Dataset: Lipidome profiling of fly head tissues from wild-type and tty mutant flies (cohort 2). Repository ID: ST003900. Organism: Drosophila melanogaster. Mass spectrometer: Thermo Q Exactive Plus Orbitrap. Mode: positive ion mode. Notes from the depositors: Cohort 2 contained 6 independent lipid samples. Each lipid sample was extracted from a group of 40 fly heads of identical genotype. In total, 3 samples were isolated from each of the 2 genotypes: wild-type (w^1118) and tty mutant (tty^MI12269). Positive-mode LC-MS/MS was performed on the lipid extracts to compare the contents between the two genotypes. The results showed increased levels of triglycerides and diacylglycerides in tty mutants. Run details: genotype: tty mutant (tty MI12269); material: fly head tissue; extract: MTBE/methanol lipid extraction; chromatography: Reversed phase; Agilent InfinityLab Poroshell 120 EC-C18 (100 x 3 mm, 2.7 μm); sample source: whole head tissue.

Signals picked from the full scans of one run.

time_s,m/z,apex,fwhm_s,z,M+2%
709,409.271,2.9e5,13,-,-
710,312.326,5.3e5,23,1,-
711,547.519,1.3e6,12,1,7
711,320.292,2.7e5,10,1,-
712,857.517,4.4e5,11,1,18
712,901.480,3.7e5,11,1,-
712,824.528,3.6e5,15,1,-
712,598.491,2.5e5,15,-,-
713,879.499,1.0e6,13,1,15
713,547.472,3.3e5,16,-,-
714,660.504,1.7e5,12,1,-
715,597.487,5.9e5,14,-,-
716,848.441,3.9e5,16,-,-
716,736.512,2.3e5,12,-,-
716,918.635,1.5e5,11,-,-
717,682.486,2.2e5,12,-,-
717,896.622,1.5e5,15,2,-
717,754.462,1.4e5,19,1,-
717,820.448,1.3e5,7,1,-
718,402.227,1.4e5,25,-,-
718,732.480,3.5e5,16,1,-
718,874.608,2.3e5,13,1,-
718,498.451,2.1e5,10,-,-
718,650.475,1.8e5,16,-,-
719,606.468,2.1e5,13,-,-
719,344.984,1.4e5,29,-,-
719,383.291,6.5e5,9,1,-
719,849.445,2.0e5,15,-,-
719,837.450,1.3e5,12,-,-
720,806.483,6.1e5,15,-,-
720,875.110,1.9e5,12,-,-
720,627.446,1.8e5,14,-,-
720,826.961,1.8e5,12,1,-
721,334.307,3.2e5,9,1,-
721,711.646,1.4e5,7,1,-
722,430.258,4.6e5,28,-,-
722,552.196,3.1e5,13,-,-
722,390.393,1.7e5,9,1,-
722,463.338,1.7e5,10,-,-
723,444.274,1.4e5,32,-,-
724,851.546,8.2e5,17,-,-
724,833.516,6.2e5,15,1,17
724,605.464,5.8e5,15,-,-
724,664.517,3.1e5,12,-,-
724,853.097,2.4e5,12,-,-
724,878.483,2.2e5,15,-,-
724,855.498,1.2e6,17,1,-
724,567.534,1.4e5,12,-,-
725,830.582,2.7e5,14,2,-
725,647.490,1.7e5,11,1,-
725,334.222,1.5e5,13,-,-
726,573.487,1.0e6,16,1,-
726,877.480,4.1e5,16,-,-
726,852.549,2.7e5,15,-,-
726,704.651,7.4e5,6,1,-
726,767.482,3.0e5,15,-,-
726,608.428,1.7e5,10,-,-
726,857.503,1.4e5,11,-,-
726,645.567,1.3e5,8,-,-
727,333.219,6.4e5,9,-,-
728,384.402,1.3e6,12,-,-
728,573.534,6.8e5,11,1,-
728,708.414,6.5e5,6,1,11
728,411.430,3.8e5,8,1,-
728,722.430,3.0e5,8,-,-
728,397.414,2.6e5,13,-,-
728,439.461,2.6e5,6,1,-
728,723.433,2.5e5,3,-,-
728,405.299,1.8e5,20,-,-
728,659.582,1.6e5,6,-,-
728,852.595,2.8e5,14,-,-
729,808.569,2.3e5,10,2,-
729,594.943,1.6e5,134,-,-
730,903.495,1.2e6,12,1,15
730,369.383,7.5e5,12,1,-
730,321.315,6.5e5,11,1,-
730,494.565,5.0e5,11,1,-
730,822.501,4.4e5,11,1,-
730,371.351,4.4e5,11,-,-
730,394.336,4.0e5,11,1,-
730,643.291,3.9e5,10,1,-
730,396.394,2.6e5,13,-,-
730,407.312,2.4e5,16,-,-
730,385.405,1.7e5,10,-,-
730,864.977,1.6e5,6,-,-
730,575.489,1.4e5,7,-,-
730,810.277,1.4e5,15,-,-
730,589.516,1.4e5,11,-,-
730,768.486,1.4e5,15,-,-
730,762.527,5.0e5,15,1,16
730,817.546,3.5e5,10,1,-
730,601.509,2.8e5,11,-,-
730,442.367,2.8e5,12,-,-
730,638.336,2.8e5,11,-,-
730,897.486,1.4e5,12,-,-
731,388.378,5.4e5,12,1,-
731,853.480,2.2e5,8,-,-
731,411.245,1.1e6,11,-,-
731,621.309,3.2e5,12,1,-
731,405.228,1.8e5,12,-,-
731,667.579,1.8e5,9,-,-
731,927.529,1.7e5,7,-,-
731,385.330,1.5e5,20,-,-
731,788.295,1.4e5,32,-,-
731,321.239,1.4e5,22,-,-
731,606.169,1.3e5,12,-,-
732,826.542,5.9e5,12,-,-
732,591.198,3.9e5,11,-,-
732,809.517,3.4e5,12,1,-
732,397.389,2.8e5,13,-,-
732,677.493,2.8e5,15,-,-
732,399.177,1.8e5,109,-,-
732,639.339,1.6e5,6,-,-
732,787.925,1.4e5,9,-,-
732,436.309,1.3e5,10,-,-
732,451.317,1.5e5,9,-,-
733,786.555,2.3e5,11,1,-
733,831.498,5.3e5,10,1,-
733,666.576,5.1e5,9,-,-
733,698.472,3.9e5,11,1,-
733,412.248,3.0e5,10,-,-
733,805.936,1.9e5,9,2,-
733,449.308,1.7e5,13,-,-
733,409.328,1.6e5,17,-,-
733,487.384,1.4e5,8,-,-
733,613.271,1.3e5,10,-,-
734,465.318,1.2e6,11,1,-
734,676.490,7.2e5,15,-,-
734,488.394,5.8e5,11,1,-
734,493.349,3.5e5,8,1,-
734,827.546,2.5e5,12,1,-
734,345.216,2.5e5,10,-,-
734,879.567,2.2e5,11,-,-
734,383.246,2.0e5,9,-,-
734,465.206,1.6e5,13,-,-
734,635.495,1.6e5,9,-,-
734,607.480,1.5e5,8,-,-
734,405.185,1.3e5,12,-,-
734,429.336,2.0e5,6,-,-
734,866.485,1.7e5,7,-,-
735,787.058,1.8e5,10,2,-
735,779.635,1.5e5,11,-,-
736,493.248,2.4e5,12,1,-
736,508.472,1.6e5,12,-,-
737,417.376,2.7e5,16,-,-
737,924.147,1.4e5,10,2,-
738,477.354,1.0e6,11,-,-
738,549.487,8.5e5,15,-,-
738,734.496,7.7e5,14,-,-
738,788.542,6.2e5,12,1,-
738,787.520,4.0e5,15,1,-
738,472.399,3.8e5,13,1,-
738,793.498,3.1e5,12,1,-
738,443.304,2.5e5,16,-,-
738,778.631,2.4e5,11,-,-
738,744.486,2.1e5,12,-,-
738,828.977,1.9e5,7,-,-
738,865.984,1.8e5,11,1,-
738,523.300,1.6e5,7,-,-
738,822.467,1.6e5,14,1,-
738,756.478,3.7e5,14,1,-
738,850.457,3.4e5,11,1,-
739,765.464,1.4e5,9,-,-
739,743.482,4.7e5,11,-,-
739,550.490,3.3e5,15,1,-
739,744.432,3.0e5,10,2,-
739,489.354,1.8e5,17,1,-
739,721.500,1.8e5,13,-,-
739,465.354,1.7e5,12,-,-
739,755.423,1.3e5,8,2,-
740,416.373,9.8e5,15,-,-
740,478.358,3.1e5,10,-,-
740,530.441,1.9e5,16,1,-
740,343.260,5.7e5,9,1,-
740,321.278,5.6e5,9,1,-
740,338.305,5.4e5,8,1,-
740,735.499,3.5e5,16,-,-
740,355.258,1.8e5,10,-,-
740,437.362,1.6e5,12,-,-
740,715.387,1.5e5,8,2,-
741,738.527,6.8e5,12,1,-
741,587.550,6.7e5,13,-,-
741,400.350,5.3e5,12,-,-
741,444.404,3.8e5,13,1,-
741,634.443,3.1e5,14,1,-
741,854.486,1.6e5,11,-,-
741,855.567,1.4e5,12,-,-
741,486.451,9.0e5,13,-,-
741,379.318,2.7e5,9,1,-
741,837.538,2.6e5,11,-,-
741,589.566,1.5e5,20,-,-
741,619.480,1.4e5,11,-,-
742,854.565,5.8e5,12,-,-
743,879.496,8.1e5,11,1,-
743,649.491,5.8e5,12,-,-
743,487.454,2.9e5,13,-,-
743,588.554,2.6e5,13,-,-
743,808.929,2.2e5,11,2,-
743,853.985,2.2e5,9,1,-
744,465.376,2.1e5,20,-,-
